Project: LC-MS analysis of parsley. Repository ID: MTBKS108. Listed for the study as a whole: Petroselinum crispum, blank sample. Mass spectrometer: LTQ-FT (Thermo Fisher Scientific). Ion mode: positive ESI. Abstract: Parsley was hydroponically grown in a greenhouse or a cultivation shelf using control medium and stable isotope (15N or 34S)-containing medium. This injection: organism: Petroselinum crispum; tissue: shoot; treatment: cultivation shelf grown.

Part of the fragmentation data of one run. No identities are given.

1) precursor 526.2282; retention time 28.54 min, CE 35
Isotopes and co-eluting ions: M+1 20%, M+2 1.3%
166.0109 100
329.1910 4
350.1573 11
361.0131 7
405.2237 4
462.1110 3
464.3361 3
493.0706 7
496.3764 8
498.4813 7
506.3015 3
507.3596 4
508.3205 13
508.9847 3

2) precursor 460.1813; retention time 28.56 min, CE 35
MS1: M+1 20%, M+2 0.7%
166.0485 100
415.2192 3
416.2382 4
437.2500 2

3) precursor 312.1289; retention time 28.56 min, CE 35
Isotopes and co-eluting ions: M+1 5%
104.9402 2
230.9521 22
249.1569 7
259.0591 5
276.8731 100

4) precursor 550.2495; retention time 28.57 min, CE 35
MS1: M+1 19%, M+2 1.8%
166.0772 100
222.9875 8
252.9692 10
295.0328 6
298.2348 19
366.0297 2
402.1772 4
407.3528 7
410.1554 3
417.6929 3
418.3189 5
421.2740 13
460.2979 5
532.3782 5

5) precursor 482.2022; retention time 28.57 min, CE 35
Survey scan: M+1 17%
165.9454 100
188.0168 8
234.2652 13
300.3141 5
349.2587 8
350.1733 17
352.2868 6
360.9889 6
385.4602 7
396.4181 8
402.1532 7
418.5115 7
463.4234 5
464.2378 18

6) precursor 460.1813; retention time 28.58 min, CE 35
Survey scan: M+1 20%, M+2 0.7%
166.0584 100
167.0344 73
273.0859 7
314.1567 37
327.3359 4
413.4456 4
415.2745 18
416.1620 4
417.3614 3
425.1491 3
437.8158 7
438.9916 3
443.1634 50
451.8634 3

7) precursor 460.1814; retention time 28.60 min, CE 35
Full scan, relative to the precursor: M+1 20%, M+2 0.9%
166.0140 100
442.1960 3

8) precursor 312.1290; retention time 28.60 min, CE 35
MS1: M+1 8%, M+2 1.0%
104.9871 3
231.0549 24
249.1661 8
259.0698 5
276.9111 100

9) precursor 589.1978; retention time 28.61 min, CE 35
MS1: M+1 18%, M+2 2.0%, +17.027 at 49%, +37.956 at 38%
231.2034 48
277.1851 64
351.3931 67
412.1019 31
445.4249 88
450.2371 40
461.1038 92
479.0920 52
496.4554 44
562.8553 100
570.3291 44
571.3530 52

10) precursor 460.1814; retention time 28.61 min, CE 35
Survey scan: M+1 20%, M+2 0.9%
166.0130 100
167.0559 54
189.1332 6
212.9244 12
231.1340 6
291.1332 5
314.0925 67
375.1983 5
417.2314 9
425.1982 7
438.1691 9
442.6678 12
443.3047 28
452.9803 4

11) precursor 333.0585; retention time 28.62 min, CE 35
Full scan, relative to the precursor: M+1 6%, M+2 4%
137.0553 9
170.0762 6
170.9820 11
183.1051 3
247.1664 6
253.2991 4
261.2675 3
269.3097 3
271.2209 7
289.0780 100
310.2201 5
314.2262 59
315.1730 23
316.2852 17

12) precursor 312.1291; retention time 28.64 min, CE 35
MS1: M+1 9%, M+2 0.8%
104.9382 2
231.0243 21
249.1285 8
259.0494 5
276.9459 100

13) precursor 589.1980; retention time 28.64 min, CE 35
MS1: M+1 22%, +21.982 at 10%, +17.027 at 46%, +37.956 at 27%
240.1838 41
344.2446 96
380.9732 65
405.2925 62
427.0558 31
442.9151 59
456.3809 69
479.1121 68
489.1861 53
496.8317 59
543.3190 41
544.3547 59
548.7005 100

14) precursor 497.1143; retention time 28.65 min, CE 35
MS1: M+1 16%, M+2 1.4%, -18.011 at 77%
245.1645 8
290.9264 16
319.3060 95
320.2792 100
321.2798 38
349.9828 11
384.3958 17
416.8717 9
440.0142 11
443.3895 11
451.2280 21
460.9956 26
474.6800 10
479.0049 53

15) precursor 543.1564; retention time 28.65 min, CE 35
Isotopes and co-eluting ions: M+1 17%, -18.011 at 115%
166.0664 32
249.2631 29
287.2665 23
352.3958 37
395.1437 31
452.1548 28
463.7919 40
479.0146 59
497.1979 63
499.4227 21
506.5956 28
507.6950 24
524.9622 100
530.0408 29

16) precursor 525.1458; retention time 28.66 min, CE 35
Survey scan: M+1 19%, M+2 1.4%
277.1745 42
335.0136 58
349.1951 50
363.2228 100
388.9334 42
396.2038 65
439.0601 46
468.4741 65
479.2814 93
515.6838 69

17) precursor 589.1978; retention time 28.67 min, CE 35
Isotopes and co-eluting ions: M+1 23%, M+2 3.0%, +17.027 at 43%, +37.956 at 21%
231.7849 42
273.0138 29
359.8293 34
375.1512 37
420.9797 29
426.1054 29
444.3050 50
462.4163 32
479.0637 66
499.1152 37
531.5645 34
557.4608 34
570.6313 100
571.5379 55

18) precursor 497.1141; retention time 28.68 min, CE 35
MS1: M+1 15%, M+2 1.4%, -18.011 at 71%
170.8385 3
249.2785 3
319.1943 45
320.2028 71
321.1783 22
338.9051 5
407.1190 4
440.0601 3
443.3224 9
456.2943 9
461.0006 18
473.6551 5
479.0612 100
483.6761 4

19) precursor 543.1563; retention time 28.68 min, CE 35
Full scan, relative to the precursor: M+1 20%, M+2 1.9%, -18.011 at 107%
251.0908 15
285.2921 28
308.2702 21
315.1266 17
350.1846 14
414.0345 27
456.3196 20
462.2296 14
479.1287 56
479.9872 19
497.0609 37
505.9989 17
524.3431 57
525.2181 100

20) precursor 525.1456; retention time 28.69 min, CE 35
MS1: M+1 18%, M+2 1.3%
360.2509 100
375.2495 54
376.2542 73
388.1566 41
461.1141 59
462.9025 99
487.5518 77
488.9438 91
507.1149 59
507.7726 59

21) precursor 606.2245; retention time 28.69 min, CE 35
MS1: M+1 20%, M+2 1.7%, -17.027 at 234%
244.0271 35
257.0499 33
393.2477 45
402.3158 32
444.3227 35
456.3346 43
473.3380 33
484.9643 40
501.7082 30
545.5587 40
547.3216 32
559.9089 43
588.3285 100
589.5814 33

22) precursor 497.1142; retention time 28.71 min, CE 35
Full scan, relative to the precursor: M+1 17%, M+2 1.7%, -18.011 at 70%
319.2106 39
320.2271 61
321.2334 26
335.1552 5
339.0148 3
348.9562 3
350.1900 3
377.1602 3
398.9524 3
443.1203 6
452.9554 3
461.1656 43
467.8408 3
479.0031 100

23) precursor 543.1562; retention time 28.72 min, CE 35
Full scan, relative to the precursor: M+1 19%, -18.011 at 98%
166.0751 22
310.9387 11
367.1031 11
411.3411 13
413.0625 12
443.3290 11
460.9182 17
478.9815 17
488.2820 11
494.8323 10
497.2036 50
507.3705 23
524.9401 100
525.7509 18

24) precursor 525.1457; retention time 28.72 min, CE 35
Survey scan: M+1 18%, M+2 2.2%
186.9616 15
276.2770 26
330.9615 13
357.0505 20
393.2999 37
438.9775 30
477.5068 19
489.1534 29
507.2403 100

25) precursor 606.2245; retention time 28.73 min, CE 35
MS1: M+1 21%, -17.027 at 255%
317.2909 24
410.9337 51
429.4740 22
439.9159 26
454.9787 32
470.1612 22
487.2490 28
517.0175 26
518.1874 60
524.0117 20
570.3795 34
585.5492 20
587.4285 70
588.3813 100

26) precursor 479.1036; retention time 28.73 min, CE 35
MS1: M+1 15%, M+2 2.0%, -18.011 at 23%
212.9080 3
231.1072 5
303.3564 8
310.2278 7
339.0075 3
357.1891 2
443.1572 17
461.1407 100

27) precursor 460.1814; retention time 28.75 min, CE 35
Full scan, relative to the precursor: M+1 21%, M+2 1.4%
165.9840 100
167.0961 29
213.0367 9
219.1483 2
291.0157 5
314.1290 32
375.1798 3
417.1495 5
425.0631 3
438.1494 4
443.1770 19

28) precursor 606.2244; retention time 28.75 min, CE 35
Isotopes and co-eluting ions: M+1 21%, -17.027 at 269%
325.2455 24
343.1354 45
350.3496 48
411.6659 21
430.1396 28
455.8960 36
458.3801 67
477.0273 21
530.2977 28
564.9214 45
569.2585 36
570.1534 34
582.6750 45
588.2029 100

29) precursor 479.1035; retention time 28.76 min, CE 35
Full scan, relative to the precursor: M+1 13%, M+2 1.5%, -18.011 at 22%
230.0229 5
231.0411 3
273.0846 3
303.3169 6
339.0071 3
357.1844 3
442.4237 3
443.2463 14
460.5548 6
461.1651 100

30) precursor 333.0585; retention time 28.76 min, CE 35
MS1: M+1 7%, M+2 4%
171.1138 4
185.0632 3
200.0090 3
221.9493 4
243.0585 12
247.0226 5
251.0004 3
273.1403 3
286.8097 4
289.1304 100
305.2528 4
314.1238 31
315.1690 9
323.0172 4

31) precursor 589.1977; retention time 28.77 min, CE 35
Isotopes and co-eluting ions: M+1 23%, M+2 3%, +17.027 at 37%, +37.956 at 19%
295.9134 17
332.0855 15
381.1786 14
388.9128 13
413.5059 22
450.2833 31
473.2214 26
510.2670 32
546.4647 16
549.2479 13
561.2688 15
571.2946 30
572.5355 100
573.3580 16

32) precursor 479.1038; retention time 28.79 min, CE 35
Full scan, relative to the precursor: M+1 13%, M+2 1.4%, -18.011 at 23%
213.0640 5
230.0930 6
231.0882 4
273.1884 2
303.2839 6
310.1453 8
339.0407 2
356.8737 3
399.2185 3
435.3694 4
443.2104 17
461.1435 100

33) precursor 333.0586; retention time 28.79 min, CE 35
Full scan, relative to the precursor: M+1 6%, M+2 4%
169.0757 7
170.1604 4
243.2033 8
246.9755 12
261.1367 13
287.3289 11
289.0999 100
295.8692 19
302.9818 4
309.2870 7
314.2696 76
315.1534 35
316.1175 4
326.7658 5

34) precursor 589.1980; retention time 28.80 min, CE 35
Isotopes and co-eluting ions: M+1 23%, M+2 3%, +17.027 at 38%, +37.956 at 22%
299.2276 36
361.2900 29
408.3431 38
444.9330 43
447.5324 31
463.1115 27
528.0716 29
546.3378 68
562.3902 29
567.0590 38
571.1286 33
572.3775 100
573.0907 52
581.2943 45

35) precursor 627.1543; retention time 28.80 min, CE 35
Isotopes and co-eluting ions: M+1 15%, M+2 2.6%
333.1592 6
349.0878 6
451.3260 2
471.4999 4
494.2930 3
497.3086 10
511.1168 3
523.3635 4
526.9075 2
539.2260 100
583.2749 4
608.2948 3

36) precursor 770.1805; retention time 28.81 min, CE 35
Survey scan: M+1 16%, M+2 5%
512.2001 2
538.2285 2
554.2250 5
566.2072 33
623.1797 3
641.2260 100
677.2076 3
695.2795 17
752.2092 8

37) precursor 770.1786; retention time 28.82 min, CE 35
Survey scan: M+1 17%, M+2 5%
538.2015 2
554.2126 4
566.2758 33
623.3131 2
641.2023 100
677.2127 3
695.2171 15
752.2245 8

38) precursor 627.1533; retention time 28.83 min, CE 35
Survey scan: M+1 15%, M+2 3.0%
331.0561 5
334.2291 6
371.3732 2
465.0365 2
494.2905 4
497.1260 12
526.8474 2
539.1996 100
552.1230 2
578.1505 3
583.0046 2
609.4629 4

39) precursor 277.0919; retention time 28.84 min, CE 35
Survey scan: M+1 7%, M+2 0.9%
126.9593 11
127.9630 3
154.8598 4
171.1596 3
216.9101 9
229.2267 3
231.0002 30
235.2021 100
236.2672 5
249.1813 11
254.0630 5
259.1295 21
268.1812 4

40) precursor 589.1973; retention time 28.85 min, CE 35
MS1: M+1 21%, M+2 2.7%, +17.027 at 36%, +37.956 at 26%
370.2822 15
389.4185 17
395.9442 38
420.2682 19
423.4011 23
425.2577 30
438.4554 22
474.5430 18
492.2537 17
518.3362 17
528.5322 17
545.9044 17
572.0801 100
580.2466 27

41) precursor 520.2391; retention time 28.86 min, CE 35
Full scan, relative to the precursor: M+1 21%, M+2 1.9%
166.0975 100
298.2417 2
334.9955 2
398.4470 2
474.2928 3
492.5841 2
496.9847 3
501.5748 2
502.4130 12

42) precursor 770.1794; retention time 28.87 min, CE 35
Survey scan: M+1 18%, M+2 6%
512.2099 2
538.2269 3
548.2274 2
554.2675 4
566.1596 35
623.2479 2
641.1779 100
677.2379 2
695.2314 16
752.2017 8

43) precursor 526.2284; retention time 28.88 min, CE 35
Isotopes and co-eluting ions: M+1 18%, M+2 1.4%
166.0833 100
168.9968 3
277.0603 5
344.2103 4
364.0148 2
429.3952 3
460.3637 3
479.9906 3
480.7099 3
499.3430 4
508.4683 5
518.6026 3

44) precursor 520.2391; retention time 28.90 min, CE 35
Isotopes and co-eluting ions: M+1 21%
166.0588 100
298.1523 10
317.0038 2
335.2231 2
337.2303 3
484.5184 3
490.0640 3
501.3834 6
502.3826 12
511.5317 3

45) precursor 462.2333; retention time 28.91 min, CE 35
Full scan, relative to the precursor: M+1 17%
134.9178 4
165.9680 100
167.0247 21
168.0085 4
296.8156 4
314.0829 4
314.7728 2

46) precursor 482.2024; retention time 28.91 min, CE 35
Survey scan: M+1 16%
166.0880 100
288.9228 6
301.0270 17
319.3145 16
319.9286 6
350.3121 9
464.0650 25
465.2777 6
466.8165 14
473.0772 15

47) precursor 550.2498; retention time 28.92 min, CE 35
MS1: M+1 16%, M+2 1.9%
166.0752 100
222.8837 5
252.9221 19
295.1029 5
298.1378 13
385.3110 4
413.2372 2
417.1077 3
418.0282 5
438.9146 2
531.2855 5
532.1467 5
542.0112 6

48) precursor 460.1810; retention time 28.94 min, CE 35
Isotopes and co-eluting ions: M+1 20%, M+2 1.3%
166.0121 100

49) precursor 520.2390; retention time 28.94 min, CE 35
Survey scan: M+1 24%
163.9578 2
165.9790 100
166.8345 3
208.1691 2
298.1875 3
335.2206 2
370.8286 2
419.3884 2
501.0852 3
502.4428 13

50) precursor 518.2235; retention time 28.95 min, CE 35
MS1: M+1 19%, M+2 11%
166.0388 100
211.2318 2
298.9718 4
317.2014 5
335.2067 13
353.3619 4
500.7607 8
501.4750 10

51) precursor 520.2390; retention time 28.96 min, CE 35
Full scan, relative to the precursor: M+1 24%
166.0495 41
167.0939 100
260.9700 16
323.2681 11
331.0879 14
343.6561 10
345.2247 22
348.3775 13
370.7355 10
415.3050 11
448.0256 11
462.3679 11
484.9048 16
503.8118 16

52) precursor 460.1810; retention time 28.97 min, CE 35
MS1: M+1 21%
166.0189 100
193.8805 2
442.4340 3

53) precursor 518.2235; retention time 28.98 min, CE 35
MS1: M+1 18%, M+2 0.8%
166.0386 100
172.9800 4
281.1419 9
299.1856 6
335.0306 10
356.3889 3
501.2733 11

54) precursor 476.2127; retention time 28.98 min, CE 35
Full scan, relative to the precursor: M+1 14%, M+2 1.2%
166.0562 100
236.1552 3
279.2541 2
328.1179 4
342.1807 3
344.3135 3
347.2492 3
357.6606 3
361.2608 2
382.9691 3
422.2538 2
457.3535 6
458.3645 12
459.5029 3

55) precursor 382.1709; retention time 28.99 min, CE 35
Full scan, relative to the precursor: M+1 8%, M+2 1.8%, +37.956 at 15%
220.1957 100
346.3315 7
363.6634 8
364.2690 42

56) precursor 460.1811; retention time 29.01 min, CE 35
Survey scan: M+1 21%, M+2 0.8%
166.0424 100
416.4716 3

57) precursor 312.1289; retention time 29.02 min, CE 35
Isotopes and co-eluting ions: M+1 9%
104.9728 3
231.0411 23
248.9959 9
259.0309 5
276.9512 100

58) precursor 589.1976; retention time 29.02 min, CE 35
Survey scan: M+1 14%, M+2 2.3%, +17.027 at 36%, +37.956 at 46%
277.2493 43
343.3701 24
347.0999 22
413.3167 63
442.0560 37
466.0924 38
502.9006 25
503.5253 28
507.3887 36
511.4871 30
542.9313 26
557.3387 33
570.4238 100
580.3690 26

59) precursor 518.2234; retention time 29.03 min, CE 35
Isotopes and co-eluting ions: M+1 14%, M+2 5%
166.0521 100
299.0995 7
335.1392 8
428.9241 3
471.0363 2
486.2830 3
488.9967 2
500.3880 12
501.3748 21

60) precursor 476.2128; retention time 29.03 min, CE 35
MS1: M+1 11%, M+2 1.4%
148.9572 4
165.9783 100
245.2131 3
246.2081 3
311.1750 9
329.2891 12
344.3831 5
355.3048 4
364.0930 4
387.4281 3
404.2208 3
440.2867 10
458.2608 26
466.8136 6
